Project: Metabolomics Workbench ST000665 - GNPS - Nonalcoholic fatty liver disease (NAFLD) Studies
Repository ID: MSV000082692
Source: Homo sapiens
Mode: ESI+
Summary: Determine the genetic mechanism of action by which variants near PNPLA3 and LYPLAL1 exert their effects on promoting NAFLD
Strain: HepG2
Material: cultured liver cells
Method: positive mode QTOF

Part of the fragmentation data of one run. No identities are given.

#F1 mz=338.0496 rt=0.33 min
[71.035,22]
[73.032,4]
[88.060,17]
[90.057,4]
[105.085,4]
[177.034,100]
[179.032,99]
[232.032,7]
[283.036,3]
[285.032,12]

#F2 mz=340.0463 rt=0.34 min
[71.038,13]
[73.035,7]
[88.065,11]
[90.061,6]
[177.043,35]
[179.040,100]
[181.037,32]
[232.043,5]
[234.040,4]
[285.047,5]
[287.044,9]

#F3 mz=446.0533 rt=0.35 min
[71.039,5]
[88.064,7]
[177.042,65]
[179.039,100]
[181.037,20]
[194.068,4]
[196.068,4]
[230.044,6]
[232.042,15]
[234.042,6]
[283.049,12]
[285.046,53]
[287.043,36]
[336.050,7]
[338.049,42]
[339.049,4]
[340.047,48]
[342.044,5]
[391.054,6]
[393.050,6]
[444.060,5]
[446.049,7]

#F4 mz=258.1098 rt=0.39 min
[93.946,22]
[98.986,9]
[104.109,48]
[114.895,15]
[124.998,35]
[125.010,5]
[139.913,6]
[176.009,100]
[176.066,42]
[181.963,10]
[184.070,3]
[217.018,56]
[240.169,17]
[240.196,6]
[258.109,94]

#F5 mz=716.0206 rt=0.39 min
[112.895,41]
[114.896,32]
[136.939,79]
[208.015,37]
[218.942,31]
[234.920,64]
[241.997,42]
[270.826,42]
[284.806,27]
[292.875,100]
[294.874,88]
[296.867,27]
[308.850,60]
[310.853,51]
[318.911,31]
[332.893,52]
[372.018,35]
[421.976,53]
[450.809,36]
[496.897,34]
[519.869,47]
[617.812,65]

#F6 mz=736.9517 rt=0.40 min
[112.896,27]
[136.940,19]
[234.918,19]
[268.831,19]
[270.830,19]
[284.806,23]
[286.802,33]
[292.878,66]
[294.873,74]
[308.849,31]
[310.849,25]
[360.736,26]
[442.738,56]
[458.710,19]
[458.879,23]
[466.781,31]
[540.714,100]
[556.690,46]
[556.857,40]
[564.760,22]
[572.828,19]
[638.692,60]

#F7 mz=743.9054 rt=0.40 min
[112.895,32]
[136.941,51]
[218.944,22]
[234.918,66]
[236.919,22]
[268.829,21]
[292.876,100]
[293.877,29]
[294.873,26]
[308.848,41]
[310.845,35]
[316.921,39]
[332.892,58]
[464.785,31]
[465.783,33]
[547.789,33]
[563.773,26]
[563.938,25]
[588.814,30]
[604.780,24]
[645.763,43]
[743.909,39]

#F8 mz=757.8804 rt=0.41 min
[136.940,64]
[208.013,29]
[218.946,35]
[234.919,98]
[292.874,35]
[294.872,57]
[308.847,65]
[310.850,50]
[312.846,29]
[316.919,48]
[332.892,100]
[334.898,40]
[390.845,29]
[408.821,31]
[414.895,40]
[504.810,29]
[512.875,36]
[528.848,54]
[561.896,36]
[588.807,32]
[659.833,49]
[659.876,49]

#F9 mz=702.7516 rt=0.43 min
[112.896,6]
[114.893,7]
[136.941,14]
[210.872,6]
[212.870,7]
[234.917,28]
[236.916,11]
[308.849,32]
[310.846,56]
[332.893,28]
[334.895,15]
[406.828,6]
[408.820,22]
[430.872,6]
[482.771,4]
[504.802,18]
[506.797,79]
[512.872,4]
[602.779,9]
[604.775,100]
[626.838,4]
[702.750,46]

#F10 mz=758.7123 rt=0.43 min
[136.942,42]
[218.943,31]
[234.917,59]
[292.872,62]
[300.946,57]
[308.850,68]
[316.919,100]
[332.894,58]
[398.921,43]
[414.897,32]
[464.782,91]
[480.760,45]
[480.924,38]
[496.899,41]
[562.763,95]
[578.742,71]
[578.904,98]
[594.862,34]
[610.857,30]
[660.737,39]
[660.907,41]
[758.712,90]

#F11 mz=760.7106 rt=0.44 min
[234.914,29]
[270.830,22]
[286.800,19]
[292.873,33]
[294.874,27]
[300.947,26]
[308.846,39]
[310.845,39]
[316.918,35]
[318.919,22]
[332.891,25]
[368.857,24]
[466.780,55]
[482.754,25]
[488.819,20]
[564.760,100]
[578.895,33]
[580.733,65]
[588.811,27]
[594.880,20]
[662.738,50]
[760.710,83]

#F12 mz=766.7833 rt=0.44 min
[112.897,10]
[136.940,13]
[218.941,11]
[234.914,24]
[292.877,92]
[308.849,44]
[316.920,35]
[332.893,32]
[390.854,25]
[414.887,8]
[472.851,46]
[488.829,59]
[496.896,10]
[504.801,6]
[512.872,15]
[528.847,11]
[570.828,74]
[586.804,66]
[610.851,12]
[668.804,41]
[668.837,9]
[766.783,100]

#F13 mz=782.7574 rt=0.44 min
[112.896,8]
[136.940,11]
[210.872,9]
[218.941,6]
[234.917,23]
[292.877,34]
[308.849,63]
[316.919,16]
[332.895,30]
[390.851,17]
[406.823,13]
[414.896,9]
[430.866,4]
[488.827,72]
[504.803,33]
[512.872,11]
[528.842,6]
[586.803,93]
[602.775,50]
[610.852,12]
[684.779,36]
[782.758,100]

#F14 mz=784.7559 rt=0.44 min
[136.941,12]
[234.915,23]
[292.874,22]
[294.872,30]
[308.850,21]
[310.847,49]
[316.919,14]
[332.894,31]
[334.894,11]
[392.848,11]
[392.906,15]
[408.822,15]
[488.832,15]
[490.828,54]
[506.796,33]
[586.802,15]
[588.802,68]
[588.844,9]
[604.777,47]
[610.845,9]
[686.780,21]
[784.759,100]

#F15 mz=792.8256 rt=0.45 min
[136.940,17]
[218.942,17]
[234.917,31]
[236.915,15]
[316.919,57]
[318.918,37]
[332.893,30]
[334.892,31]
[398.921,11]
[414.897,24]
[416.894,28]
[496.901,25]
[498.896,34]
[512.875,21]
[514.871,40]
[594.872,23]
[596.872,56]
[610.847,17]
[612.846,48]
[694.848,23]
[732.781,12]
[792.819,100]

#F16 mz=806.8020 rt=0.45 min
[136.939,15]
[218.943,9]
[234.916,51]
[316.920,55]
[332.893,100]
[414.896,43]
[430.867,21]
[512.870,82]
[528.845,48]
[610.846,100]
[626.823,43]
[708.825,29]
[806.795,93]

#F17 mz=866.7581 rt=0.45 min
[136.940,11]
[234.916,22]
[292.872,21]
[294.872,35]
[308.851,10]
[310.844,17]
[316.920,18]
[332.894,24]
[392.904,35]
[474.851,25]
[488.827,18]
[490.824,46]
[506.797,15]
[570.831,17]
[572.831,41]
[588.804,47]
[670.803,38]
[670.851,18]
[686.766,22]
[768.775,67]
[806.722,22]
[866.750,100]

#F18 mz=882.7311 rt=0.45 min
[234.914,12]
[292.875,15]
[294.872,13]
[308.848,17]
[310.845,21]
[332.897,18]
[334.889,8]
[392.906,14]
[414.898,12]
[488.823,12]
[490.826,36]
[504.806,10]
[506.800,20]
[586.804,16]
[588.799,50]
[602.782,11]
[604.784,31]
[684.776,8]
[686.772,29]
[784.757,53]
[822.693,10]
[882.727,100]

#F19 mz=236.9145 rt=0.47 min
[116.969,5]
[136.940,49]
[138.938,100]
[176.872,5]
[195.036,4]
[236.916,17]

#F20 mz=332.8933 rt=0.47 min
[136.941,100]
[234.918,62]
[332.895,16]

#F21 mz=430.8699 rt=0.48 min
[136.940,81]
[234.917,100]
[332.894,71]
[430.873,9]

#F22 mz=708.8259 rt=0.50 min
[136.935,9]
[136.943,15]
[176.879,6]
[218.945,6]
[234.917,54]
[316.921,49]
[332.811,8]
[332.882,6]
[332.898,41]
[414.888,12]
[414.902,33]
[512.847,5]
[512.868,82]
[528.818,12]
[528.830,7]
[528.855,7]
[610.776,7]
[610.846,90]
[648.657,20]
[648.715,8]
[648.810,5]
[708.836,100]

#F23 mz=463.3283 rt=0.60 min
[88.077,12]
[302.186,4]
[376.259,100]
[463.327,86]

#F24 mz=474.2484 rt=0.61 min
[59.063,12]
[60.066,1]
[88.076,14]
[105.068,1]
[195.037,1]
[267.122,1]
[376.255,2]
[387.171,2]
[398.174,1]
[414.081,1]
[414.204,15]
[429.191,1]
[432.215,1]
[474.255,100]

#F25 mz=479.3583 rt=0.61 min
[104.108,100]
[376.257,25]
[444.312,7]
[462.339,4]
[479.354,33]

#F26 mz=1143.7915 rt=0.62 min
[376.258,54]
[393.285,100]
[751.509,31]
[768.534,77]
[1143.783,19]

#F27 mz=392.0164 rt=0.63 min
[113.061,23]
[149.025,26]
[150.024,18]
[195.033,17]
[271.936,3]
[271.944,20]
[289.940,7]
[292.205,14]
[320.898,29]
[375.228,20]
[375.254,26]
[376.260,100]

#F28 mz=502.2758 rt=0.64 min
[70.068,1]
[88.077,21]
[119.086,8]
[135.080,1]
[218.107,1]
[218.121,1]
[281.138,1]
[415.211,15]
[485.217,1]
[485.337,5]
[500.682,1]
[502.279,100]

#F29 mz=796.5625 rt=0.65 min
[376.259,40]
[421.318,100]
[796.570,11]

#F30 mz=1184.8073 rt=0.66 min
[434.312,100]
[809.559,30]
[1184.813,11]

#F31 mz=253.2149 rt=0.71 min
[57.071,4]
[59.063,54]
[114.952,4]
[116.968,78]
[134.977,9]
[141.053,5]
[152.986,3]
[183.106,5]
[195.035,100]
[197.123,3]
[235.206,4]

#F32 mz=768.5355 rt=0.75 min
[376.260,100]
[393.286,53]
[751.511,8]
[768.534,18]

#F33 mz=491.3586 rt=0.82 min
[100.112,7]
[184.072,6]
[195.036,12]
[207.113,4]
[224.137,5]
[308.196,34]
[374.245,24]
[392.251,84]
[431.196,3]
[491.359,100]

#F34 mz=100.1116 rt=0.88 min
[53.042,5]
[55.057,100]
[83.087,72]
[100.114,55]

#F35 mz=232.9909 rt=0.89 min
[85.068,2]
[98.975,2]
[107.049,5]
[119.081,5]
[121.034,5]
[124.018,3]
[135.079,4]
[135.121,4]
[146.874,4]
[147.082,2]
[148.886,3]
[149.096,5]
[150.100,3]
[151.024,3]
[158.076,1]
[172.988,4]
[187.107,1]
[191.149,2]
[215.158,3]
[216.119,6]
[216.135,2]
[232.991,100]

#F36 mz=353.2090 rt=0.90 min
[59.064,5]
[83.087,1]
[146.870,5]
[148.889,15]
[195.032,2]
[232.915,3]
[232.983,38]
[249.052,2]
[250.992,7]
[256.967,1]
[293.003,25]
[293.059,1]
[311.015,6]
[335.221,2]
[335.314,2]
[336.254,1]
[353.209,100]

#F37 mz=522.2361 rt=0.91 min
[260.991,7]
[337.024,11]
[337.271,14]
[393.086,42]
[449.147,100]
[466.180,3]
[505.215,6]
[522.238,13]

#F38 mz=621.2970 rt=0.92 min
[133.083,11]
[177.110,17]
[269.228,6]
[279.104,6]
[361.271,100]
[365.141,9]
[381.101,7]
[383.115,29]
[397.160,13]
[460.410,6]
[468.250,6]
[503.114,6]
[517.178,7]
[561.172,7]
[561.238,18]
[561.385,7]
[603.315,7]
[604.350,31]
[604.416,9]
[612.851,7]
[612.879,12]
[621.288,50]

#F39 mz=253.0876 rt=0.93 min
[59.062,40]
[88.938,3]
[114.952,3]
[116.968,73]
[134.979,7]
[152.987,3]
[195.036,100]
[253.087,11]

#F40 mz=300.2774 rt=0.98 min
[58.067,26]
[95.085,1]
[127.074,1]
[130.936,1]
[140.143,22]
[153.086,1]
[165.088,1]
[171.126,2]
[180.975,2]
[187.001,1]
[209.152,9]
[219.139,1]
[235.167,11]
[240.136,1]
[258.145,1]
[259.063,2]
[261.185,3]
[263.733,6]
[275.196,4]
[282.247,1]
[283.175,7]
[300.278,100]

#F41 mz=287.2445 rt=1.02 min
[72.047,4]
[100.076,35]
[171.148,64]
[269.233,7]
[287.243,100]

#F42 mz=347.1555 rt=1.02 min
[91.051,9]
[91.061,3]
[91.068,1]
[98.986,2]
[181.101,6]
[195.031,6]
[198.130,17]
[287.135,14]
[287.228,5]
[303.049,4]
[347.154,100]

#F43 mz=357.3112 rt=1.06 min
[59.063,100]
[255.965,4]
[257.139,6]
[280.132,6]
[298.171,5]
[357.309,40]

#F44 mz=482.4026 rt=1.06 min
[124.998,9]
[133.089,5]
[155.010,4]
[177.114,6]
[184.072,100]
[195.042,6]
[283.175,23]
[283.198,4]
[299.254,8]
[383.336,3]
[422.179,4]
[423.134,19]
[464.313,13]
[465.245,5]
[465.385,8]
[482.403,30]

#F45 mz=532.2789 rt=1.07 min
[86.097,1]
[162.956,5]
[233.191,2]
[277.216,2]
[311.257,1]
[403.234,3]
[473.207,27]
[515.358,9]
[532.280,100]

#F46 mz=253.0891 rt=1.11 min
[59.062,45]
[114.953,4]
[116.968,82]
[134.978,5]
[152.989,4]
[195.036,100]
[253.089,11]

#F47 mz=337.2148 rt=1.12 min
[59.063,68]
[116.969,3]
[196.038,14]
[201.046,6]
[216.954,4]
[276.999,8]
[279.098,33]
[337.214,100]

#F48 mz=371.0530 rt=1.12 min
[59.063,38]
[83.083,4]
[116.968,26]
[116.975,4]
[118.984,6]
[134.976,3]
[177.138,5]
[182.840,3]
[184.847,6]
[195.037,61]
[268.261,14]
[268.276,4]
[286.957,8]
[289.123,8]
[295.013,14]
[311.003,13]
[329.003,22]
[353.040,16]
[371.053,100]

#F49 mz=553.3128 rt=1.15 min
[184.073,13]
[185.075,3]
[494.322,4]
[495.325,29]
[553.312,100]

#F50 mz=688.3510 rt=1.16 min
[184.073,36]
[476.308,4]
[494.323,100]
[688.351,18]

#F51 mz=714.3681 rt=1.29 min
[184.072,31]
[520.339,100]
[714.367,16]

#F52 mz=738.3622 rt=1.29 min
[184.073,35]
[526.330,5]
[544.338,100]
[738.365,23]

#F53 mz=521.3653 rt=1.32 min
[125.000,5]
[184.074,100]
[185.076,27]
[503.333,7]

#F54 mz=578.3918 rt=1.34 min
[184.072,43]
[520.338,100]
[578.388,11]

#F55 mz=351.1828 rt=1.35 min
[291.163,100]
[292.168,5]
[309.176,13]
[351.188,22]

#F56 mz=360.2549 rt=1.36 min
[81.075,8]
[88.075,4]
[100.114,12]
[105.032,23]
[122.026,10]
[163.075,100]
[179.086,10]
[214.957,7]
[240.980,8]
[270.222,3]
[296.233,3]
[300.029,5]
[342.246,19]
[342.264,5]
[343.096,5]
[343.158,16]
[360.255,5]

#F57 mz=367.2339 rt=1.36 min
[58.075,7]
[59.062,12]
[88.078,7]
[91.055,18]
[92.058,20]
[116.970,13]
[147.098,8]
[176.111,20]
[176.141,63]
[190.084,64]
[196.138,8]
[238.256,23]
[239.259,24]
[265.149,17]
[276.176,10]
[280.100,14]
[294.186,74]
[307.143,8]
[309.051,12]
[322.184,25]
[331.317,100]
[350.283,19]

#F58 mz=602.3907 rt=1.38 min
[184.072,29]
[291.162,5]
[362.277,6]
[479.179,12]
[481.190,11]
[503.301,9]
[540.241,11]
[542.228,5]
[542.328,7]
[544.338,100]

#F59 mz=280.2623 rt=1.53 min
[55.056,5]
[98.976,48]
[99.978,15]
[113.058,8]
[116.987,6]
[149.025,24]
[150.025,22]
[158.995,20]
[159.033,18]
[159.998,25]
[160.035,13]
[174.053,6]
[201.046,28]
[202.051,50]
[206.085,10]
[220.024,10]
[220.059,11]
[220.084,9]
[250.254,7]
[263.125,6]
[263.242,6]
[280.264,100]

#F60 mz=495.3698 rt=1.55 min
[86.096,7]
[125.000,3]
[184.073,100]
[185.076,31]
[195.037,30]
[217.018,44]
[267.163,73]
[285.175,21]
[301.078,4]
[301.293,4]
[337.157,8]
[366.189,17]
[375.154,32]
[391.182,9]
[435.151,30]
[435.204,5]
[442.377,25]
[454.296,5]
[477.313,12]
[477.341,10]

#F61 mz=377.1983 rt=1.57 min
[98.974,5]
[195.035,3]
[256.963,100]
[274.978,13]
[317.018,9]
[317.179,90]
[335.179,4]
[335.191,5]

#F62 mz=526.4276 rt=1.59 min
[89.062,7]
[133.085,13]
[164.006,5]
[177.114,5]
[184.074,19]
[272.256,28]
[283.165,5]
[327.202,60]
[332.153,7]
[332.315,21]
[341.306,44]
[354.308,7]
[363.295,13]
[385.264,5]
[385.278,22]
[466.147,28]
[483.254,34]
[508.288,7]
[509.394,13]
[509.417,12]
[518.309,7]
[526.431,100]

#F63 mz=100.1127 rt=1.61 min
[55.057,100]
[83.088,68]
[100.114,51]
